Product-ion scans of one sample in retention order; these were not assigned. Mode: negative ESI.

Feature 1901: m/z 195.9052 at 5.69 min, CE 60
```text
103.919 [1000]
160.841 [631]
61.987 [245]
104.919 [14]
```

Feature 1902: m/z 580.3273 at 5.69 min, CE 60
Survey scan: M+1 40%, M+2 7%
```text
116.049 [1000]
144.044 [496]
146.059 [126]
100.871 [125]
389.250 [122]
510.125 [119]
312.996 [118]
555.370 [117]
212.232 [115]
412.018 [110]
112.127 [109]
96.875 [107]
199.199 [105]
```

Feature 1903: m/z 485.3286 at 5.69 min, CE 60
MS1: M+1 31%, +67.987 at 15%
```text
78.957 [1000]
449.285 [197]
426.004 [192]
199.055 [162]
97.856 [152]
80.015 [128]
```

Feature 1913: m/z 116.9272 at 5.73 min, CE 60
```text
99.924 [1000]
116.927 [174]
100.924 [94]
92.342 [40]
59.266 [20]
77.547 [17]
51.705 [14]
```

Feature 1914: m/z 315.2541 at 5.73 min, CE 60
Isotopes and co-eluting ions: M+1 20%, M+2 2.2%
```text
315.253 [1000]
107.062 [604]
233.118 [562]
128.879 [555]
59.036 [540]
236.777 [539]
68.939 [514]
139.170 [493]
```

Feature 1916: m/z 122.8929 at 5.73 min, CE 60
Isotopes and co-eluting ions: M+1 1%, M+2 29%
```text
63.071 [1000]
56.958 [997]
70.798 [987]
52.721 [899]
63.973 [870]
```

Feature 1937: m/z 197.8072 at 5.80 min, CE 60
```text
162.838 [1000]
160.841 [428]
61.987 [216]
103.919 [51]
102.009 [34]
105.923 [32]
53.038 [29]
```

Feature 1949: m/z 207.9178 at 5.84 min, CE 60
```text
61.987 [1000]
92.343 [432]
99.796 [107]
94.717 [72]
50.367 [58]
58.952 [58]
54.087 [57]
```

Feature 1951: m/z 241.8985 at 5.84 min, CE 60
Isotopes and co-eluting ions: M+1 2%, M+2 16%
```text
103.919 [1000]
61.987 [194]
```

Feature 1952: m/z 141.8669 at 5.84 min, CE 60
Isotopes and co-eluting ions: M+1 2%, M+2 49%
```text
133.994 [1000]
60.584 [901]
135.455 [896]
83.470 [861]
61.676 [852]
76.555 [846]
75.509 [833]
56.186 [812]
100.362 [779]
58.691 [731]
51.390 [689]
```

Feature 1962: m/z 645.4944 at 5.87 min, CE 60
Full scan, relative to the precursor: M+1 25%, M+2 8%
```text
383.152 [1000]
106.899 [974]
340.436 [946]
129.828 [880]
70.662 [738]
50.858 [685]
```

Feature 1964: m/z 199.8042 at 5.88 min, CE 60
```text
162.838 [1000]
164.835 [960]
61.987 [45]
137.770 [30]
81.797 [26]
72.703 [26]
50.133 [26]
55.352 [24]
51.458 [23]
```

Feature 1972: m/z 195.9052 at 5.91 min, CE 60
```text
103.919 [1000]
160.841 [522]
61.987 [177]
104.919 [17]
```

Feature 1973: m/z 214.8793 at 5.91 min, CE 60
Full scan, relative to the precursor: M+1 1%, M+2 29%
```text
122.893 [1000]
61.987 [559]
144.008 [234]
103.919 [17]
123.893 [10]
```

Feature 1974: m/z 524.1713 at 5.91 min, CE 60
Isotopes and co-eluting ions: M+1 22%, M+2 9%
```text
78.958 [1000]
92.341 [233]
62.963 [54]
78.283 [52]
398.482 [52]
127.431 [50]
115.312 [49]
160.273 [48]
56.209 [41]
53.435 [40]
```

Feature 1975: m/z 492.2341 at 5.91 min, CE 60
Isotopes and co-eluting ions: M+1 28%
```text
78.958 [1000]
139.964 [152]
166.047 [140]
56.993 [139]
91.901 [131]
226.024 [128]
```

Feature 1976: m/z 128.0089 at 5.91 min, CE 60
```text
92.345 [1000]
54.898 [863]
71.379 [860]
61.361 [805]
62.808 [805]
```

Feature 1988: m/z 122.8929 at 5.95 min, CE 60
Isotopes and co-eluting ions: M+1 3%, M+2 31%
```text
92.345 [1000]
90.411 [921]
66.912 [900]
51.144 [780]
```

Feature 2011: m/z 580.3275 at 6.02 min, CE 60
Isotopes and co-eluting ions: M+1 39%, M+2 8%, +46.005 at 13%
```text
116.049 [1000]
144.044 [654]
119.066 [102]
131.036 [93]
284.785 [92]
```

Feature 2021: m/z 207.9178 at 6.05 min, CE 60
```text
61.987 [1000]
92.342 [199]
107.880 [82]
156.794 [80]
110.479 [77]
56.618 [75]
82.740 [74]
178.242 [73]
154.716 [71]
86.139 [69]
79.065 [60]
64.474 [59]
```

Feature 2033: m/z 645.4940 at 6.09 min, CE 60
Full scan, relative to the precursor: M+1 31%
```text
631.678 [1000]
390.283 [850]
345.161 [838]
187.990 [783]
58.958 [692]
63.888 [629]
```

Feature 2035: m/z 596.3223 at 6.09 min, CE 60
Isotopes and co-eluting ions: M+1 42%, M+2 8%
```text
160.040 [1000]
296.682 [257]
132.043 [238]
74.957 [222]
58.004 [205]
```

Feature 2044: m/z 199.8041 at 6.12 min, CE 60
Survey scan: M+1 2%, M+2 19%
```text
162.838 [1000]
164.835 [822]
61.987 [150]
157.155 [49]
90.052 [38]
57.924 [31]
58.955 [29]
```

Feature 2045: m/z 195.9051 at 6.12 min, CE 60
```text
103.919 [1000]
160.841 [757]
61.987 [218]
104.919 [15]
163.823 [13]
```

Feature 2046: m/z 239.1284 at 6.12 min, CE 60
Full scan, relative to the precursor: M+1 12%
```text
101.924 [1000]
139.039 [706]
95.049 [507]
61.987 [165]
53.002 [136]
112.952 [101]
173.057 [83]
56.052 [72]
```

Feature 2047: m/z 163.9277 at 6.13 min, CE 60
```text
61.987 [1000]
92.343 [140]
82.577 [89]
117.613 [84]
116.568 [83]
117.989 [83]
68.890 [79]
75.576 [73]
151.557 [71]
55.846 [70]
```

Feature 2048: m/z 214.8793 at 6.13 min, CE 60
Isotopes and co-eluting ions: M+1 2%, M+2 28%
```text
122.893 [1000]
61.987 [562]
144.008 [222]
123.894 [13]
175.876 [13]
64.916 [10]
```

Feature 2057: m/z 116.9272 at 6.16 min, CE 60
```text
99.924 [1000]
116.927 [124]
100.925 [111]
```

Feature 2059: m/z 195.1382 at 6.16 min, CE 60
```text
103.919 [1000]
160.841 [417]
61.987 [173]
```

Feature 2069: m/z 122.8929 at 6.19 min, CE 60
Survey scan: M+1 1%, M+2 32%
```text
64.417 [1000]
80.733 [971]
```

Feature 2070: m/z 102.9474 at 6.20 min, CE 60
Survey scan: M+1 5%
```text
87.924 [1000]
92.344 [659]
68.860 [480]
89.226 [429]
68.173 [412]
76.612 [408]
69.548 [396]
87.404 [390]
53.042 [353]
```

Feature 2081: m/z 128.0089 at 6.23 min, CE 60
```text
74.637 [1000]
87.021 [933]
72.139 [856]
62.291 [806]
```

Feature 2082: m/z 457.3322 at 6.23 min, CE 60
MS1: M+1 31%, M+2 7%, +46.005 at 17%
```text
92.341 [1000]
51.083 [520]
```

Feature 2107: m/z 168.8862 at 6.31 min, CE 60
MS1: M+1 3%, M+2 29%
```text
61.987 [1000]
122.893 [957]
149.855 [40]
60.093 [35]
```

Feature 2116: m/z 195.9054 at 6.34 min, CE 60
```text
103.919 [1000]
160.841 [478]
61.987 [179]
104.919 [16]
```

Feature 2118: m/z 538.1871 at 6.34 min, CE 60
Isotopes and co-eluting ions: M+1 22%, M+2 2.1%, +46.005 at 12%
```text
78.958 [1000]
96.959 [67]
62.963 [62]
226.913 [55]
370.890 [54]
129.025 [50]
237.987 [48]
84.876 [47]
```

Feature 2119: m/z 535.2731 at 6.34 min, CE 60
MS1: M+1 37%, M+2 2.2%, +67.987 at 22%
```text
79.956 [1000]
95.951 [286]
96.959 [285]
83.049 [219]
520.965 [64]
535.276 [62]
258.802 [57]
51.961 [42]
```

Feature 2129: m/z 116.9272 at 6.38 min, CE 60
```text
99.924 [1000]
116.927 [110]
100.925 [109]
```

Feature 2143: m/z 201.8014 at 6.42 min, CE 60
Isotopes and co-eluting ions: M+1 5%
```text
92.345 [1000]
164.835 [542]
179.399 [311]
91.680 [281]
179.747 [276]
156.533 [250]
179.356 [239]
158.095 [225]
175.346 [224]
60.288 [208]
```

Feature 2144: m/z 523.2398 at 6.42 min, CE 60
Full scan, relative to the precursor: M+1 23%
```text
78.958 [1000]
61.987 [984]
520.986 [215]
179.022 [181]
171.103 [172]
126.890 [139]
```

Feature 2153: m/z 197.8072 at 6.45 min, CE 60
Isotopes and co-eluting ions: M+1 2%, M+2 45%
```text
162.838 [1000]
160.841 [365]
61.987 [185]
103.919 [48]
```

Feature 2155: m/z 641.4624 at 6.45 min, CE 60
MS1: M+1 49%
```text
578.812 [1000]
319.838 [913]
257.130 [901]
107.071 [886]
63.928 [717]
```

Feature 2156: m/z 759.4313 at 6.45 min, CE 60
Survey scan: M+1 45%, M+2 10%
```text
443.115 [1000]
749.192 [993]
97.904 [901]
519.095 [895]
264.141 [866]
260.275 [856]
233.122 [791]
193.992 [778]
74.936 [665]
```

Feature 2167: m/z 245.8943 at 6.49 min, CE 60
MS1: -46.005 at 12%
```text
61.987 [1000]
101.516 [34]
217.706 [32]
74.473 [31]
123.396 [30]
70.049 [26]
54.057 [25]
50.617 [24]
51.113 [24]
```

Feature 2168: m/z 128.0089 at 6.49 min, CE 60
```text
82.490 [1000]
109.659 [970]
119.660 [903]
119.762 [856]
92.896 [803]
```

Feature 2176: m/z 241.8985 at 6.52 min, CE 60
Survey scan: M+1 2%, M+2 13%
```text
103.919 [1000]
61.987 [211]
104.919 [21]
```

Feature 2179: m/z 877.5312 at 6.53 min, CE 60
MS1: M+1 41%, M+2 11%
```text
78.958 [1000]
693.408 [54]
166.850 [48]
339.723 [43]
87.871 [41]
```

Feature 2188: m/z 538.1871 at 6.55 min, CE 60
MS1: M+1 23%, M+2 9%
```text
78.958 [1000]
136.908 [60]
62.962 [29]
96.958 [28]
99.924 [25]
428.378 [18]
315.678 [17]
331.845 [16]
134.165 [15]
```

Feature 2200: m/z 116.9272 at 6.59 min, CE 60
```text
99.924 [1000]
116.927 [162]
100.924 [105]
```

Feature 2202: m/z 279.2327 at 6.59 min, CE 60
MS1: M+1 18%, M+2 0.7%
```text
92.342 [1000]
172.412 [232]
163.372 [223]
144.682 [221]
153.397 [213]
105.397 [211]
70.926 [202]
134.702 [199]
56.745 [187]
55.810 [181]
65.380 [167]
```

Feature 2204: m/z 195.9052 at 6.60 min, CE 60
```text
160.841 [1000]
103.919 [978]
61.987 [182]
86.953 [16]
63.014 [15]
```

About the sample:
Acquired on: Thermo Q Exactive Orbitrap
Preparation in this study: Feces (100 mg) extracted with 75% methanol, sonicated, centrifuged and filtered; reversed-phase UPLC HSS T3 column, Thermo Q Exactive Orbitrap.
Sample: run type: pooled QC; duration: 2 weeks; material: Feces; chromatography: Reversed phase; ACQUITY UPLC HSS T3 (100 x 2.1mm, 1.8um)
Study: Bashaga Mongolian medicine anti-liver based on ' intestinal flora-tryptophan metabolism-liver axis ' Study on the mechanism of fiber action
